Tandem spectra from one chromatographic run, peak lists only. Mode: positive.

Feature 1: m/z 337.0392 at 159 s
98.9753 | 6
112.9912 | 5
131.0013 | 100
149.0116 | 36
151.0074 | 69
167.0232 | 10
169.0183 | 18
244.9950 | 75
263.0054 | 68
337.0407 | 5

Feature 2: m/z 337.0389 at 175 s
112.9902 | 5
131.0011 | 100
132.0044 | 3
149.0119 | 33
151.0078 | 63
167.0229 | 6
169.0179 | 20
244.9945 | 51
263.0056 | 43
281.0157 | 4
337.0409 | 3

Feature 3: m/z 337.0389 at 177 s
112.9910 | 3
131.0011 | 100
132.0043 | 4
149.0117 | 37
151.0077 | 62
167.0222 | 4
169.0177 | 17
244.9942 | 52
245.9991 | 3
263.0049 | 40

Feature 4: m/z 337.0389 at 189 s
98.9752 | 3
112.9912 | 5
131.0011 | 100
132.0037 | 4
149.0116 | 41
151.0071 | 69
167.0230 | 7
169.0179 | 22
223.0479 | 6
244.9939 | 72
245.9992 | 4
263.0043 | 51
264.0066 | 4
281.0161 | 4
337.0416 | 4

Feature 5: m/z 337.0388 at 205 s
112.9904 | 5
131.0015 | 100
132.0042 | 4
149.0123 | 35
151.0075 | 66
167.0226 | 5
169.0186 | 22
244.9949 | 75
245.9985 | 5
263.0052 | 45

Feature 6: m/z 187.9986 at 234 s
70.9413 | 6
70.9574 | 22
71.9292 | 8
72.9363 | 100
74.9525 | 5
86.9522 | 7
89.9394 | 9
90.9471 | 10
97.9679 | 12
100.9317 | 14
100.9682 | 7
101.9393 | 12
102.9473 | 18
105.9351 | 3
113.9633 | 15
116.9631 | 21
117.9353 | 4
118.9419 | 19
118.9663 | 5
128.9375 | 8
144.9577 | 4
145.9287 | 4
146.9733 | 12
163.9403 | 3
164.9843 | 24
178.9642 | 6

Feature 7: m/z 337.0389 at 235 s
112.9896 | 6
131.0009 | 100
149.0114 | 40
151.0075 | 63
167.0225 | 5
169.0186 | 16
244.9941 | 52
263.0053 | 36
337.0436 | 3

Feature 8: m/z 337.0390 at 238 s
112.9907 | 4
131.0013 | 100
149.0119 | 35
151.0074 | 61
167.0223 | 4
169.0182 | 16
244.9944 | 46
263.0047 | 35

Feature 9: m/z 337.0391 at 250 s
112.9910 | 3
131.0013 | 100
132.0046 | 4
149.0121 | 37
151.0077 | 62
167.0220 | 6
169.0183 | 20
223.0498 | 3
244.9939 | 51
263.0054 | 34
337.0430 | 4

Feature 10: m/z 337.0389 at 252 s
112.9903 | 4
131.0012 | 100
149.0116 | 32
151.0072 | 59
167.0226 | 6
169.0180 | 17
223.0480 | 5
244.9936 | 51
263.0046 | 37
337.0390 | 3

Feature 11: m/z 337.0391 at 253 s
131.0011 | 100
132.0050 | 3
149.0117 | 35
151.0077 | 62
167.0230 | 6
169.0181 | 18
244.9940 | 46
263.0048 | 38

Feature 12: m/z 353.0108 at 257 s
72.9373 | 5
102.9471 | 5
116.9628 | 11
131.0020 | 3
146.9732 | 36
148.9742 | 8
150.9888 | 8
160.9522 | 3
162.9875 | 4
164.9837 | 100
165.9857 | 5
166.9804 | 71
168.9801 | 4
174.9798 | 6
178.9629 | 24
184.9913 | 4
190.9994 | 6
206.9948 | 6
208.9941 | 8
239.0208 | 32
240.0249 | 4
241.0221 | 5
260.9672 | 5
262.9664 | 4

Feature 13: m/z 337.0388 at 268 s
112.9919 | 4
131.0012 | 100
132.0053 | 5
149.0122 | 36
151.0072 | 72
167.0224 | 5
169.0176 | 18
223.0471 | 3
244.9943 | 57
263.0044 | 40
281.0174 | 4
337.0412 | 4

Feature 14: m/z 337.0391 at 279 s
112.9908 | 7
131.0012 | 100
132.0045 | 3
149.0115 | 35
151.0076 | 65
167.0228 | 4
169.0181 | 20
223.0468 | 4
244.9944 | 52
263.0049 | 38
337.0421 | 4

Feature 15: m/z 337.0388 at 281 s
112.9901 | 3
131.0008 | 100
132.0051 | 4
149.0119 | 35
151.0071 | 63
167.0218 | 6
169.0181 | 17
244.9946 | 54
263.0046 | 35
281.0164 | 3

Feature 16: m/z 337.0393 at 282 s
112.9906 | 3
131.0012 | 100
149.0120 | 33
151.0077 | 62
167.0226 | 5
169.0184 | 16
244.9946 | 45
263.0048 | 31
281.0149 | 3
337.0414 | 4

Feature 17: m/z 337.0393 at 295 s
98.9752 | 4
112.9910 | 5
131.0011 | 100
149.0121 | 33
151.0074 | 55
167.0217 | 6
169.0183 | 17
244.9943 | 43
263.0050 | 36

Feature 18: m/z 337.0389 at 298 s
98.9753 | 4
112.9901 | 6
131.0012 | 100
132.0050 | 3
149.0120 | 43
151.0072 | 70
167.0239 | 5
169.0183 | 17
223.0497 | 3
244.9943 | 55
263.0050 | 35
281.0156 | 3
337.0427 | 4

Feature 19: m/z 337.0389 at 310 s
112.9913 | 4
131.0011 | 100
132.0047 | 4
149.0117 | 37
151.0076 | 62
167.0220 | 5
169.0178 | 18
244.9948 | 44
263.0052 | 35
337.0429 | 4

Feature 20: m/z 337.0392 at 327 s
112.9911 | 4
131.0013 | 100
132.0043 | 3
149.0121 | 31
151.0075 | 62
167.0225 | 4
169.0182 | 17
244.9943 | 45
263.0049 | 33
337.0426 | 4

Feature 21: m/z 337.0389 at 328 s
100.9905 | 3
112.9905 | 5
131.0014 | 100
132.0048 | 4
149.0123 | 37
151.0074 | 61
167.0222 | 4
169.0181 | 17
244.9938 | 49
263.0054 | 33
281.0154 | 3
337.0420 | 3

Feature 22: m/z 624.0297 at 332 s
331.9531 | 3
393.9692 | 6
413.9753 | 4
455.9875 | 3
475.9919 | 4
477.9900 | 4
540.0046 | 10
558.0176 | 5
622.0280 | 100
624.0342 | 4

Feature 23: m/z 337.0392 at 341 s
100.9904 | 3
112.9910 | 5
131.0013 | 100
149.0121 | 35
151.0074 | 63
167.0232 | 5
169.0188 | 15
223.0476 | 4
244.9942 | 54
263.0055 | 34

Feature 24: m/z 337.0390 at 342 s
112.9911 | 6
131.0012 | 100
149.0117 | 35
151.0076 | 66
167.0240 | 7
169.0181 | 20
223.0470 | 4
244.9941 | 55
245.9986 | 4
263.0051 | 38
337.0414 | 3

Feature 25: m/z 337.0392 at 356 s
112.9905 | 4
131.0011 | 100
149.0119 | 36
151.0075 | 61
167.0226 | 6
169.0180 | 20
244.9942 | 49
245.9969 | 3
263.0049 | 35
337.0402 | 5

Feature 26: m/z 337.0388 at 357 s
98.9752 | 4
100.9907 | 3
112.9911 | 4
131.0013 | 100
132.0043 | 4
149.0118 | 38
151.0077 | 67
167.0224 | 7
169.0187 | 15
223.0495 | 3
244.9942 | 54
263.0052 | 36
337.0400 | 4

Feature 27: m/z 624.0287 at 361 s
289.9437 | 4
331.9524 | 3
351.9614 | 4
393.9704 | 6
413.9761 | 4
455.9892 | 4
475.9934 | 5
477.9898 | 7
540.0068 | 10
558.0161 | 4
622.0287 | 100

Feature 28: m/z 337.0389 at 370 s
112.9901 | 4
131.0014 | 100
132.0043 | 3
149.0120 | 36
151.0075 | 64
167.0226 | 4
169.0177 | 16
244.9940 | 47
263.0047 | 32

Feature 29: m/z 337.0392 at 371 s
112.9907 | 6
131.0012 | 100
149.0118 | 32
151.0075 | 57
167.0220 | 5
169.0188 | 17
223.0504 | 4
244.9939 | 54
263.0052 | 38

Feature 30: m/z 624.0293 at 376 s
289.9432 | 3
351.9602 | 3
393.9731 | 6
413.9756 | 3
455.9861 | 4
475.9939 | 3
477.9915 | 6
540.0053 | 12
558.0162 | 3
622.0284 | 100
624.0329 | 4

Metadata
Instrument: impact
This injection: run type: blank
Title: Burkholderia trimethoprim LB
